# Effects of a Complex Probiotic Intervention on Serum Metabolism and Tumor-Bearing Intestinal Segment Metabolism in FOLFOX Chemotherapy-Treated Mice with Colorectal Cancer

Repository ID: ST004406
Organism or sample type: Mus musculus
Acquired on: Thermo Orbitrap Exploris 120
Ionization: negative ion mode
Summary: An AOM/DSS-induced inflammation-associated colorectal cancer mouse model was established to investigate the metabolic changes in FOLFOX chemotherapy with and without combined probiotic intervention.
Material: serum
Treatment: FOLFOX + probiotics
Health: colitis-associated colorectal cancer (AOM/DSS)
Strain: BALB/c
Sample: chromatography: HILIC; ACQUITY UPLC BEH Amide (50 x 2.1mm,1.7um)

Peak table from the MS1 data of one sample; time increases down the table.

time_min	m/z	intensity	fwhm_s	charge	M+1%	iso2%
3.44	744.910	1.6e5	3	-	-	-
3.44	765.914	1.5e5	3	-	-	-
3.44	810.880	1.5e5	5	-	-	-
3.44	187.108	1.0e5	2	-	-	-
3.44	304.235	9.1e4	25	-	-	-
3.44	125.899	6.9e4	9	-	-	-
3.45	368.975	1.0e6	7	-	-	-
3.45	286.972	5.6e5	7	-	-	-
3.45	516.949	4.7e5	6	1	10	-
3.45	434.947	3.7e5	7	-	-	-
3.45	622.913	2.5e5	7	-	-	-
3.45	577.946	2.2e5	3	-	-	-
3.45	556.942	1.8e5	7	-	-	-
3.45	569.932	1.8e5	5	-	-	-
3.45	610.933	1.7e5	8	-	-	-
3.45	663.915	1.6e5	5	-	-	-
3.45	123.902	1.3e5	10	-	-	-
3.45	536.945	1.0e5	3	-	-	-
3.45	581.912	1.0e5	4	-	-	-
3.45	683.911	9.5e4	7	-	-	-
3.45	916.844	7.9e4	5	-	-	-
3.45	777.896	7.8e4	4	-	-	-
3.45	687.876	7.3e4	5	-	-	-
3.45	789.877	6.9e4	6	-	-	-
3.45	426.959	6.9e4	4	-	-	-
3.45	330.987	6.2e4	3	-	-	-
3.45	145.013	5.6e4	3	-	-	-
3.46	217.002	6.1e5	27	-	-	-
3.46	220.118	5.9e5	3	-	-	-
3.46	280.235	3.7e5	27	-	-	-
3.46	352.944	2.6e5	5	-	-	-
3.46	146.082	2.6e5	3	-	-	-
3.46	540.911	1.4e5	5	-	-	-
3.46	757.898	1.1e5	6	-	-	-
3.46	528.930	1.1e5	6	-	-	-
3.46	769.878	9.0e4	5	-	-	-
3.46	548.926	8.5e4	5	-	-	-
3.46	736.892	8.0e4	5	-	-	-
3.46	269.211	6.4e4	7	-	-	-
3.46	215.091	6.3e4	3	-	-	-
3.46	507.925	5.2e4	4	-	-	-
3.46	1051.829	3.6e4	4	-	-	-
3.47	204.970	3.5e5	7	-	-	-
3.47	201.025	1.8e5	25	-	-	-
3.47	270.941	1.5e5	6	-	-	-
3.47	728.877	1.3e5	6	-	-	-
3.47	474.939	1.2e5	5	-	-	-
3.47	589.928	1.0e5	6	-	-	-
3.47	646.874	9.4e4	6	-	-	-
3.47	634.894	8.3e4	4	-	-	-
3.47	593.893	7.2e4	3	-	-	-
3.47	458.908	6.6e4	3	-	-	-
3.47	601.907	6.6e4	5	-	-	-
3.47	344.956	5.8e4	5	-	-	-
3.47	822.861	5.6e4	5	-	-	-
3.47	580.903	5.6e4	5	-	-	-
3.47	752.839	4.9e4	4	-	-	-
3.47	560.907	4.2e4	5	-	-	-
3.47	928.825	4.2e4	3	-	-	-
3.47	126.904	4.0e4	8	-	-	-
3.47	134.865	4.0e4	5	-	-	-
3.47	466.952	3.9e4	11	-	-	-
3.47	487.928	3.4e4	4	-	-	-
3.47	666.871	3.3e4	7	-	-	-
3.48	171.065	2.6e5	3	-	-	-
3.48	642.909	1.3e5	5	-	-	-
3.48	392.936	1.2e5	5	-	-	-
3.48	834.842	9.2e4	6	-	-	-
3.48	310.933	7.7e4	6	-	-	-
3.48	277.216	7.2e4	11	-	-	-
3.48	164.977	6.3e4	6	-	-	-
3.48	262.954	5.3e4	8	-	-	-
3.48	216.087	5.2e4	3	-	-	-
3.48	188.938	4.7e4	5	-	-	-
3.48	858.803	4.4e4	3	-	-	-
3.48	570.433	4.3e4	3	-	-	-
3.48	376.905	4.3e4	5	-	-	-
3.48	293.113	4.2e4	4	-	-	-
3.48	758.399	3.6e4	3	-	-	-
3.48	740.857	3.5e4	5	-	-	-
3.48	498.900	3.3e4	3	-	-	-
3.48	1104.811	3.2e4	4	-	-	-
3.49	217.107	3.8e5	3	-	-	-
3.49	200.053	7.2e4	10	-	-	-
3.49	746.419	4.1e4	4	-	-	-
3.49	146.957	3.4e4	5	-	-	-
3.49	158.042	3.4e4	4	-	-	-
3.49	486.156	3.0e4	5	-	-	-
3.50	239.076	6.1e4	7	-	-	-
3.50	801.858	3.1e4	8	-	-	-
3.52	286.059	1.3e5	4	-	-	-
3.52	173.092	8.0e4	4	-	-	-
3.52	146.973	3.8e4	11	-	-	-
3.53	341.108	2.7e5	2	-	-	-
3.53	173.081	2.1e5	3	-	-	-
3.53	259.129	6.3e4	7	-	-	-
3.53	127.051	3.0e4	2	-	-	-
3.54	121.029	4.0e5	3	1	7	-
3.54	249.996	3.9e5	3	-	-	-
3.54	404.103	1.1e5	5	-	-	-
3.54	287.087	9.2e4	5	-	-	-
3.54	401.128	7.0e4	3	-	-	-
3.56	290.019	9.4e5	3	-	-	-
3.56	193.035	6.5e4	5	-	-	-
3.56	147.962	4.0e4	16	-	-	-
3.60	224.023	1.9e6	2	-	-	-
3.60	230.102	1.1e5	3	-	-	-
3.60	159.066	8.2e4	5	-	-	-
3.60	403.182	3.5e4	2	-	-	-
3.61	173.008	1.9e5	4	-	-	-
3.61	228.087	5.2e4	4	-	-	-
3.61	274.111	4.2e4	3	-	-	-
3.61	630.958	4.1e4	11	-	-	-
3.61	614.928	3.3e4	10	-	-	-
3.62	313.930	3.1e4	15	-	-	-
3.63	108.093	4.4e4	4	-	-	-
3.63	268.049	3.1e4	4	-	-	-
3.65	203.028	2.7e5	12	-	-	-
3.65	657.319	2.0e5	3	-	-	-
3.65	495.054	1.2e5	7	1	18	-
3.65	661.039	9.7e4	7	-	-	-
3.65	683.021	6.0e4	7	1	24	-
3.65	308.097	4.7e4	4	-	-	-
3.65	145.053	3.4e4	2	-	-	-
3.65	637.078	3.2e4	6	-	-	-
3.66	145.014	2.3e5	12	1	6	-
3.66	259.093	1.2e5	4	-	-	-
3.66	579.037	8.4e4	7	1	26	-
3.66	150.030	8.3e4	4	-	-	-
3.66	747.087	6.1e4	6	-	-	-
3.66	601.018	5.9e4	6	-	-	-
3.66	743.042	4.3e4	5	-	-	-
3.66	453.044	3.5e4	6	-	-	-
3.66	829.089	3.0e4	6	-	-	-
3.67	445.130	1.7e5	5	1	14	-
3.67	577.057	7.2e4	7	-	-	-
3.67	555.075	6.3e4	7	-	-	-
3.67	187.060	5.8e4	4	-	-	-
3.67	497.034	4.7e4	7	-	-	-
3.67	519.016	3.8e4	6	-	-	-
3.67	677.013	3.4e4	6	-	-	-
3.67	188.056	3.2e4	3	-	-	-
3.68	415.145	1.9e5	3	-	-	-
3.68	157.050	1.3e5	3	-	-	-
3.68	259.118	9.5e4	4	-	-	-
3.68	236.004	6.7e4	35	-	-	-
3.68	528.203	4.1e4	7	-	-	-
3.68	511.028	3.4e4	13	-	-	-
3.68	769.069	3.2e4	6	-	-	-
3.69	115.003	4.4e5	2	-	-	-
3.69	227.064	4.0e5	11	1	8	-
3.69	267.071	3.2e5	3	-	-	-
3.69	249.046	1.6e5	10	-	-	-
3.69	413.052	1.5e5	8	-	-	-
3.69	473.073	1.2e5	7	1	17	-
3.69	581.102	9.4e4	7	-	-	-
3.69	214.048	8.8e4	3	-	-	-
3.69	453.104	8.0e4	4	-	-	-
3.69	309.067	7.7e4	10	-	-	-
3.69	663.105	4.8e4	7	-	-	-
3.69	687.067	3.1e4	6	-	-	-
3.69	229.043	3.0e4	9	-	-	-
3.71	167.043	3.2e5	9	-	-	-
3.71	189.076	1.3e5	3	-	-	-
3.71	477.117	1.3e5	6	1	16	-
3.71	391.069	1.2e5	7	-	-	-
3.71	331.049	1.2e5	7	-	-	-
3.71	559.120	1.1e5	7	1	22	-
3.71	395.114	9.7e4	6	-	-	-
3.71	442.157	9.7e4	3	-	-	-
3.71	563.165	7.5e4	4	-	-	-
3.71	641.124	6.8e4	7	-	-	-
3.71	645.168	6.5e4	4	-	-	-
3.71	665.084	5.6e4	7	1	37	-
3.71	335.094	4.9e4	6	-	-	-
3.71	667.150	4.2e4	5	-	-	-
3.71	833.134	4.0e4	5	-	-	-
3.71	585.147	3.9e4	5	-	-	-
3.71	231.035	3.8e4	10	-	-	-
3.71	727.170	3.6e4	4	-	-	-
3.71	723.125	3.0e4	6	-	-	-
3.71	763.060	3.0e4	5	-	-	-
3.72	254.014	1.7e5	31	1	8	-
3.72	499.099	8.0e4	7	-	-	-
3.72	481.162	6.5e4	5	-	-	-
3.72	417.096	6.4e4	8	-	-	-
3.72	371.041	4.9e4	8	-	-	-
3.72	289.038	4.0e4	7	-	-	-
3.72	429.025	3.3e4	6	-	-	-
3.72	749.153	2.9e4	5	-	-	-
3.73	115.040	1.3e5	3	-	-	-
3.74	242.051	1.3e6	3	1	7	-
3.74	127.051	6.7e5	3	1	6	-
3.74	298.113	4.8e5	3	1	9	-
3.74	135.029	3.5e5	3	-	-	-
3.74	182.021	2.5e5	3	-	-	-
3.74	232.081	2.1e5	3	-	-	-
3.74	215.032	2.1e5	3	-	-	-
3.74	367.103	2.1e5	3	-	-	-
3.74	165.040	1.5e5	5	-	-	-
3.74	202.071	9.6e4	4	-	-	-
3.74	163.024	9.5e4	3	-	-	-
3.74	283.028	7.6e4	3	-	-	-
3.74	217.029	7.1e4	3	-	-	-
3.74	245.113	6.4e4	5	-	-	-
3.74	221.154	5.7e4	6	-	-	-
3.74	487.176	5.5e4	3	-	-	-
3.74	366.106	5.5e4	2	-	-	-
3.74	189.087	5.4e4	3	-	-	-
3.74	200.032	4.3e4	3	-	-	-
3.74	125.024	3.7e4	6	-	-	-
3.74	734.220	3.4e4	3	-	-	-
3.74	174.992	3.2e4	10	-	-	-
3.74	329.086	3.0e4	7	-	-	-
3.74	149.046	2.9e4	9	-	-	-
3.75	193.034	1.9e6	3	1	6	-
3.75	104.035	1.3e6	3	1	4	-
3.75	89.024	1.2e6	5	-	-	-
3.75	118.050	9.8e5	3	1	5	-
3.75	171.005	6.9e5	3	-	-	-
3.75	318.094	6.6e5	3	-	-	-
3.75	402.163	6.5e5	3	1	14	-
3.75	73.029	6.1e5	3	-	-	-
3.75	284.097	6.0e5	3	-	-	-
3.75	256.235	5.7e5	28	-	-	-
3.75	195.050	5.5e5	4	1	8	-
3.75	131.046	5.1e5	3	-	-	-
3.75	272.085	4.8e5	3	1	9	-
3.75	256.094	4.3e5	3	-	-	-
3.75	99.008	3.4e5	3	-	-	-
3.75	253.008	2.5e5	3	-	-	-
3.75	398.119	2.4e5	3	1	15	-
3.75	128.035	2.3e5	3	-	-	-
3.75	319.089	2.3e5	3	-	-	-
3.75	197.021	2.1e5	3	-	-	-
3.75	253.216	2.1e5	26	-	-	-
3.75	286.101	1.6e5	9	-	-	-
3.75	77.054	1.4e5	2	-	-	-
3.75	480.121	1.4e5	3	-	-	-
3.75	138.970	1.4e5	2	-	-	-
3.75	154.061	1.3e5	3	-	-	-
3.75	133.014	1.3e5	4	-	-	-
3.75	146.059	1.3e5	3	-	-	-
3.75	74.024	1.3e5	3	-	-	-
3.75	168.077	1.1e5	3	-	-	-
3.75	339.056	1.1e5	3	-	-	-
3.75	566.168	1.1e5	3	-	-	-
3.75	484.166	1.1e5	3	-	-	-
3.75	269.247	1.0e5	11	-	-	-
3.75	399.003	9.5e4	3	-	-	-
3.75	113.024	9.3e4	4	-	-	-
3.75	274.990	9.2e4	3	-	-	-
3.75	142.998	8.4e4	6	-	-	-
3.75	112.985	7.4e4	6	-	-	-
3.75	311.108	7.1e4	3	-	-	-
3.75	120.038	6.9e4	3	-	-	-
3.75	236.104	6.6e4	6	-	-	-
3.75	87.008	6.4e4	3	-	-	-
3.75	506.149	6.3e4	3	-	-	-
3.75	109.040	5.7e4	3	-	-	-
3.75	588.150	5.6e4	4	-	-	-
3.75	586.084	5.5e4	3	-	-	-
3.75	652.216	5.4e4	3	-	-	-
3.75	253.055	5.2e4	5	-	-	-
3.75	485.050	5.1e4	3	-	-	-
3.75	113.035	5.0e4	3	-	-	-
3.75	281.239	4.9e4	22	-	-	-
3.75	648.172	4.9e4	3	-	-	-
3.75	319.077	4.9e4	9	-	-	-
3.75	98.024	4.7e4	5	-	-	-
3.75	356.993	4.7e4	3	-	-	-
3.75	481.006	4.6e4	3	-	-	-
3.75	75.008	4.4e4	3	-	-	-
3.75	71.013	4.4e4	3	-	-	-
3.75	338.097	4.3e4	3	-	-	-
3.75	657.198	4.0e4	3	-	-	-
3.75	234.998	3.8e4	3	-	-	-
3.75	570.213	3.7e4	3	-	-	-
3.75	413.103	3.7e4	6	-	-	-
3.75	164.038	3.5e4	5	-	-	-
3.75	175.024	3.5e4	3	-	-	-
3.75	85.029	3.5e4	4	-	-	-
3.75	114.019	3.4e4	6	-	-	-
3.75	672.133	3.3e4	3	-	-	-
3.75	90.009	3.3e4	5	-	-	-
3.75	241.043	3.2e4	3	-	-	-
3.75	230.053	3.2e4	9	-	-	-
3.75	567.054	3.2e4	3	-	-	-
3.75	668.088	3.1e4	3	-	-	-
3.75	142.050	2.9e4	13	-	-	-
3.76	103.003	6.8e5	9	1	4	-
3.76	302.100	3.6e5	3	1	10	-
3.76	101.024	3.6e5	4	1	13	-
3.76	131.034	2.9e5	3	-	-	-
3.76	210.053	2.7e5	3	-	-	-
3.76	299.096	2.4e5	3	-	-	-
3.76	187.108	1.5e5	3	-	-	-
3.76	228.063	1.5e5	3	-	-	-
3.76	361.085	1.3e5	3	-	-	-
3.76	285.069	1.3e5	3	-	-	-
3.76	564.751	9.8e4	3	2	65	-
3.76	319.026	8.8e4	11	-	-	-
3.76	94.980	8.1e4	3	-	-	-
3.76	206.021	5.5e4	3	-	-	-
3.76	139.001	4.7e4	3	-	-	-
3.76	155.034	4.6e4	12	-	-	-
3.76	159.077	4.4e4	3	-	-	-
3.76	267.232	4.0e4	11	-	-	-
3.76	246.012	3.9e4	11	-	-	-
3.76	261.133	3.0e4	3	-	-	-
3.78	188.056	3.8e5	3	-	-	-
3.78	189.012	3.0e5	8	-	-	-
3.78	201.996	2.2e5	4	-	-	-
3.78	278.012	2.0e5	3	-	-	-
3.78	216.023	1.6e5	10	-	-	-
3.78	175.060	5.1e4	5	-	-	-
3.78	244.054	4.1e4	5	-	-	-
3.78	221.003	3.1e4	3	-	-	-
3.79	121.032	6.7e5	4	-	-	-
3.79	445.698	2.0e5	2	2	44	-
3.79	892.402	1.3e5	2	-	-	-
3.79	258.070	6.1e4	4	-	-	-
3.79	173.092	5.9e4	6	-	-	-
3.79	220.007	3.8e4	19	-	-	-
3.79	280.028	3.1e4	25	-	-	-
3.81	214.048	5.8e5	3	-	-	-
3.81	246.097	9.2e4	2	-	-	-
3.82	161.045	1.6e6	4	1	7	-
3.82	174.040	5.2e5	3	1	7	-
3.82	253.049	1.7e5	4	-	-	-
3.82	404.103	1.1e5	5	1	14	-
3.82	143.034	1.0e5	4	-	-	-
3.82	487.178	9.0e4	3	-	-	-
3.82	246.022	7.2e4	3	-	-	-
3.82	99.045	3.5e4	4	-	-	-
3.84	259.065	7.2e4	8	-	-	-
3.84	231.061	3.5e4	3	-	-	-
3.84	342.138	3.3e4	6	-	-	-
3.84	256.090	2.9e4	8	-	-	-
3.85	174.088	2.1e5	8	1	8	-
3.85	147.029	1.9e5	5	1	5	-
3.85	288.144	1.5e5	3	-	-	-
3.85	131.082	6.2e4	8	-	-	-
3.85	257.077	3.5e4	3	-	-	-
3.85	205.071	3.3e4	2	-	-	-
3.86	261.072	3.0e4	4	-	-	-
3.86	125.980	2.9e4	8	-	-	-
3.87	146.045	1.1e6	4	1	5	-
3.87	152.059	6.5e5	4	-	-	-
3.87	231.023	2.1e5	4	-	-	-
3.87	474.209	2.0e5	3	2	55	-
3.87	237.036	1.3e5	4	-	-	-
3.87	243.061	1.0e5	3	-	-	-
3.87	624.143	9.6e4	3	-	-	-
3.87	949.424	6.9e4	2	1	49	-
3.87	250.030	5.8e4	5	-	-	-
3.87	425.122	5.4e4	20	-	-	-
3.87	168.027	5.4e4	4	-	-	-
3.87	365.057	4.5e4	3	-	-	-
3.87	359.043	4.4e4	4	-	-	-
3.87	237.083	4.1e4	7	-	-	-
3.87	256.044	3.8e4	4	-	-	-
3.87	314.096	3.8e4	4	-	-	-
3.87	321.094	3.6e4	3	-	-	-
3.87	315.080	3.4e4	3	-	-	-
3.87	332.033	3.3e4	5	-	-	-
3.87	343.076	3.0e4	3	-	-	-
3.89	416.177	8.9e5	3	1	18	-
3.89	288.119	5.1e5	5	1	13	-
3.89	173.056	9.6e4	3	-	-	-
3.89	438.159	9.2e4	3	-	-	-
3.89	310.101	4.9e4	5	-	-	-
3.89	330.031	3.9e4	28	-	-	-
3.90	673.229	4.0e4	2	-	-	-
3.94	503.209	1.7e5	3	1	21	-
3.94	427.017	3.4e4	19	-	-	-
3.94	395.062	3.0e4	6	-	-	-
3.95	300.084	1.0e5	2	-	-	-
3.95	220.064	4.1e4	3	-	-	-
3.95	382.099	4.1e4	4	-	-	-
3.95	377.052	3.8e4	7	-	-	-
3.97	217.082	3.3e4	5	-	-	-
3.98	101.024	1.6e5	4	-	-	-
3.98	160.061	3.8e4	5	-	-	-
3.98	167.931	3.5e4	31	-	-	-
3.99	133.014	5.0e5	3	-	-	-
3.99	706.340	3.3e4	3	-	-	-
4.01	132.030	2.3e5	22	1	5	-
4.01	239.114	2.3e5	3	1	9	-
4.01	386.032	2.1e5	4	-	-	-
4.01	324.092	7.6e4	5	1	14	-
4.01	408.014	3.9e4	2	-	-	-
4.05	89.024	3.3e5	3	-	-	-
4.05	247.093	4.1e4	5	-	-	-
4.06	225.098	2.1e5	3	1	7	17
4.06	162.939	3.5e4	19	-	-	-
4.06	426.960	3.1e4	19	-	-	-
4.08	355.977	4.3e4	9	-	-	-
4.08	689.223	3.8e4	5	-	-	-
4.08	217.991	3.4e4	7	-	-	-
